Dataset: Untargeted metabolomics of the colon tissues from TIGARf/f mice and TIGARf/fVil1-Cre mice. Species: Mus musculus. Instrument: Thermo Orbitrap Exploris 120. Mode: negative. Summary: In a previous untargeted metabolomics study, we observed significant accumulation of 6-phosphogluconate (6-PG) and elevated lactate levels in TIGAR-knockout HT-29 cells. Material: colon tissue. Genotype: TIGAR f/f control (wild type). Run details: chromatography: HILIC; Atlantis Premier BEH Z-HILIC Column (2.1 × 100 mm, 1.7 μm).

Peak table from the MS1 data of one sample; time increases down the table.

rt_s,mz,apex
129,168.9894,1.1e6
130,146.0612,6.6e5
130,190.0510,1.5e6
130,217.0030,1.3e6
131,317.1483,4.9e5
131,85.0043,4.8e5
132,142.9986,8.1e5
132,173.0091,5.9e5
132,99.0088,3.9e5
132,147.0452,9.2e5
132,122.9758,8.1e5
133,168.9894,1.1e6
133,173.0091,6.7e5
133,127.0401,4.1e5
133,244.9850,4.2e5
134,71.0139,1.2e6
134,89.0244,2.6e6
134,122.9758,1.2e6
134,160.0074,9.9e5
134,173.0091,9.8e5
134,208.0649,4.1e5
134,243.0622,3.4e6
134,142.9986,1.5e6
134,153.0306,9.7e5
134,83.0251,7.5e5
134,70.0298,7.2e5
134,129.0194,6.8e5
134,231.1350,6.5e5
134,166.0179,6.0e5
134,99.0088,5.4e5
134,267.0349,6.8e5
134,113.0245,5.3e5
134,87.0088,4.8e5
134,187.1088,3.4e5
135,215.0649,1.7e6
135,101.0244,1.1e6
135,147.0452,9.5e5
135,98.0248,5.0e5
135,304.1038,3.8e5
135,85.0043,4.8e5
135,296.1827,3.7e5
135,272.0990,3.3e5
135,217.0030,1.4e6
135,203.0866,6.7e5
135,132.0916,5.9e5
135,119.0350,4.9e5
135,299.1379,4.6e5
136,202.0788,1.2e6
136,213.0938,6.0e5
136,222.1347,1.1e6
136,131.0844,5.5e5
136,71.0139,2.6e6
136,223.0823,1.6e6
136,293.2082,1.5e6
136,189.0339,5.9e5
136,288.0766,5.0e5
136,405.2408,4.0e5
137,168.9894,1.0e6
137,222.1347,1.3e6
137,145.0506,8.7e5
137,109.0295,3.9e5
137,141.0169,2.2e6
137,85.0295,1.0e6
137,189.0576,7.1e5
137,155.0462,4.1e5
138,275.0944,3.0e6
138,274.0981,7.7e5
138,194.0492,5.1e5
138,210.1111,4.6e5
138,215.0733,3.4e5
138,127.0401,1.9e6
138,119.0170,3.4e5
138,101.0244,2.1e6
138,217.0030,1.8e6
138,85.0295,1.0e6
139,112.0517,4.9e5
139,83.0502,3.3e5
139,377.1075,3.6e5
139,366.2063,7.9e5
139,134.0083,6.5e5
139,296.0810,6.1e5
139,133.0506,4.5e5
140,119.0170,8.2e5
140,285.0891,8.1e5
140,88.0404,5.2e5
140,122.0248,5.0e5
140,141.0170,2.2e6
140,194.0492,1.8e6
140,214.0155,1.2e6
140,173.0091,5.2e5
140,122.9758,4.2e5
140,368.1314,2.3e6
140,168.0137,1.3e6
140,189.0339,8.2e5
140,205.0718,8.0e5
140,94.9807,3.8e5
140,212.0363,3.7e5
140,164.0718,9.2e5
140,298.1079,5.8e5
140,129.0194,3.9e5
140,112.9881,3.5e5
141,142.9986,2.4e6
141,216.9901,2.3e6
141,173.0091,1.7e6
141,353.1018,7.9e5
141,99.0088,6.4e5
141,155.0462,5.8e5
141,306.0290,4.9e5
141,189.0339,8.9e5
141,146.9660,6.7e5
141,112.0517,5.0e5
142,242.0783,1.2e6
142,321.0197,8.4e5
142,122.9758,6.7e5
142,190.0179,5.2e5
142,167.0174,4.7e5
142,112.0404,4.0e5
142,436.1426,3.5e5
142,274.0116,3.4e5
142,79.9572,6.9e5
142,106.9809,6.5e5
142,181.0506,5.4e5
142,147.0299,4.5e5
142,124.0074,4.1e5
143,168.9893,1.1e6
143,216.9901,1.6e6
143,190.0179,4.4e5
143,196.0285,5.9e5
143,142.9986,6.8e5
143,166.0143,5.1e5
143,112.0517,4.5e5
143,147.0299,4.4e5
144,141.0170,2.1e6
144,122.9758,7.4e5
144,166.0206,5.9e5
144,226.9964,3.4e5
144,250.9955,1.8e6
144,111.0200,7.5e5
144,144.0455,4.8e5
144,178.0179,6.7e5
145,127.9990,5.5e5
145,88.0404,4.6e5
145,147.0299,4.4e5
146,178.0179,1.9e6
146,217.0353,1.6e6
146,111.0200,1.3e6
146,168.9893,9.8e5
146,129.0194,3.7e5
146,131.0714,3.3e5
146,100.9880,5.3e5
146,89.0244,1.3e6
146,168.9893,9.8e5
146,155.0099,4.0e5
147,178.0179,2.5e6
147,196.0285,1.0e6
147,127.9990,9.6e5
147,145.0506,3.5e5
147,146.9660,2.2e6
147,157.0367,2.0e6
147,175.0248,1.7e6
147,100.9880,6.7e5
147,129.0194,1.5e6
147,212.0904,1.1e6
147,122.9758,8.0e5
147,283.1639,4.8e5
147,97.0043,4.5e5
147,114.0309,4.1e5
147,242.0143,3.5e5
148,383.1080,3.3e5
148,71.0139,1.2e6
148,168.9893,1.0e6
148,99.0088,7.2e5
148,88.0404,4.6e5
148,288.0602,4.8e5
149,131.0907,1.3e6
149,132.0125,7.3e5
149,365.0695,3.8e5
149,116.0506,3.6e5
149,159.0928,3.5e5
149,99.0088,1.3e6
149,204.0859,1.1e6
149,285.0855,5.7e5
149,225.0645,4.4e5
149,88.0404,4.4e5
150,71.0139,1.2e6
150,183.9863,8.9e5
150,337.0405,6.0e5
150,85.0295,1.9e6
151,99.0088,1.6e6
151,213.9969,1.1e6
151,183.9864,8.1e5
151,405.0283,3.4e5
151,130.0227,9.0e5
151,281.0279,4.1e5
152,85.0043,5.0e5
152,99.0088,1.6e6
152,168.9894,9.4e5
152,420.0951,5.2e5
152,112.0517,4.6e5
153,101.0244,5.7e5
153,85.0295,3.2e6
153,141.0170,2.7e6
153,89.0244,1.4e6
153,201.0255,1.3e6
153,294.9935,5.5e5
153,147.0299,4.7e5
153,73.0295,4.4e5
153,83.0138,3.8e5
154,122.9758,7.9e5
154,146.9660,7.2e5
154,145.0506,5.0e5
154,296.0736,4.1e5
154,157.0870,3.7e5
154,256.0594,8.8e5
154,132.0125,6.5e5
154,154.0065,3.8e5
154,189.0670,8.6e5
154,143.0462,6.6e5
154,175.0877,6.4e5
155,145.0506,4.5e5
155,229.1445,3.6e6
155,189.0670,9.8e5
155,231.0775,5.8e5
155,128.0354,1.6e6
155,148.0438,1.4e6
155,154.0065,1.0e6
155,146.9660,6.6e5
155,133.0506,6.2e5
155,83.0251,5.5e5
156,168.9893,9.9e5
156,175.0877,7.9e5
156,99.0083,7.4e5
156,132.0125,5.2e5
156,363.0927,4.4e5
156,89.0244,1.5e6
156,122.9758,8.6e5
156,285.0940,7.1e5
156,85.0043,6.1e5
156,173.9842,3.3e5
156,79.9573,2.1e6
156,236.9799,1.0e6
156,119.0350,5.6e5
156,326.9939,4.5e5
156,258.0750,1.3e6
156,80.9652,1.0e6
157,88.0404,1.0e6
157,153.0017,1.0e6
157,168.9893,9.3e5
157,152.9994,5.0e5
157,201.0881,4.4e5
157,283.0877,3.9e5
157,220.0826,7.8e5
157,154.0065,9.9e5
157,371.1488,9.5e5
157,168.9893,8.9e5
157,169.0407,4.5e5
157,160.0615,4.5e5
158,111.0200,5.5e5
158,323.0353,3.5e5
158,142.9986,9.2e5
158,100.0404,5.8e5
158,137.0244,3.7e5
159,282.0844,3.1e6
159,220.0826,8.3e5
159,101.0244,6.3e5
159,369.1332,6.1e5
159,364.0869,4.1e5
159,119.0350,8.5e5
159,382.1521,6.7e5
159,128.0353,3.3e6
159,331.0946,3.3e5
159,311.1156,1.2e6
159,122.9758,8.3e5
159,380.1365,7.1e5
159,137.0244,6.2e5
159,99.0088,5.4e5
159,149.0471,4.2e5
160,141.0170,2.3e6
160,230.0468,1.3e6
160,142.9986,9.4e5
160,173.0091,6.4e5
160,251.1265,5.7e5
160,495.1699,5.1e5
160,301.2021,3.3e5
160,130.0875,1.9e6
160,233.0213,1.2e6
160,319.0768,8.8e5
160,151.0612,1.8e6
160,272.1252,5.2e5
161,283.0782,3.9e5
161,274.0569,5.1e5
161,146.9660,2.2e6
161,188.0452,1.7e6
161,260.0574,1.5e6
161,318.1003,3.8e5
162,88.0404,1.8e6
162,248.0824,1.4e6
162,115.0207,1.3e6
162,263.0943,6.9e5
163,114.0243,9.9e5
163,307.0348,7.3e5
163,313.0517,3.7e5
164,269.0667,7.2e5
164,202.0788,3.6e6
164,71.0139,3.0e6
164,201.0709,8.5e5
164,425.0649,3.8e5
164,115.0207,3.3e6
164,222.0157,5.7e5
164,243.9680,4.0e5
165,203.0866,2.1e6
165,85.0044,6.1e5
165,80.9168,3.9e5
165,291.0572,5.9e5
165,303.0810,1.6e6
165,78.9189,5.0e5
166,293.0334,9.1e5
166,316.1209,6.7e5
166,277.0242,5.1e5
166,111.0200,6.1e5
166,203.0822,5.4e5
166,305.2487,3.3e5
166,187.0441,2.9e6
166,187.0487,2.5e6
166,200.0612,1.6e6
166,186.0480,8.6e5
166,330.1171,8.2e5
166,146.0823,6.8e5
166,215.0537,6.1e5
166,217.0120,5.4e5
167,281.1078,4.4e5
167,129.0194,1.1e6
167,130.0510,9.7e5
167,251.0972,4.4e5
168,171.0149,4.1e5
168,345.2276,3.5e5
168,174.0020,1.2e6
168,171.0275,9.9e5
168,115.0208,1.5e6
169,247.0136,3.8e5
169,91.0293,7.1e5
169,112.0517,5.0e5
169,130.0874,1.5e6
169,171.0275,1.2e6
169,116.0717,7.8e5
169,146.9660,1.1e6
169,247.0459,9.6e5
169,73.0295,7.4e5
169,320.1159,5.6e5
170,141.0170,2.6e6
170,130.0874,1.2e6
170,173.0091,4.4e5
170,187.0489,4.0e5
171,124.9914,3.0e6
171,277.0736,9.3e5
171,179.0561,6.1e5
171,258.0750,6.1e5
171,223.0396,4.5e5
171,222.0983,1.4e6
171,217.0030,1.4e6
171,184.0728,4.4e5
171,410.1471,3.9e5
172,160.0615,1.4e6
172,200.0612,1.1e6
172,157.0619,6.1e5
172,90.0278,1.8e6
172,142.9986,7.3e5
172,116.0353,5.4e5
172,215.0537,5.1e5
172,326.0882,5.0e5
172,113.0721,4.3e5
172,122.9758,4.3e5
172,101.0244,3.6e5
172,129.0194,1.1e6
172,146.0823,8.7e5
172,215.0733,6.2e5
172,185.0432,4.2e5
172,85.0295,3.5e5
172,217.0030,1.4e6
172,119.0350,1.4e6
172,179.0561,9.4e5
172,215.0328,5.0e5
172,115.0210,4.6e5
172,209.0667,4.2e5
173,186.0457,1.4e6
173,141.0170,2.7e6
173,173.0091,5.4e5
173,217.1194,4.5e5
173,188.0453,4.2e5
173,146.0823,1.0e6
173,142.9986,8.0e5
173,367.1048,5.6e5
173,101.0244,4.3e5
173,160.9914,4.1e5
174,119.0350,2.1e6
174,429.1359,9.5e5
174,88.0404,6.0e5
174,402.1168,4.3e5
174,141.0170,2.9e6
174,282.0290,4.3e5
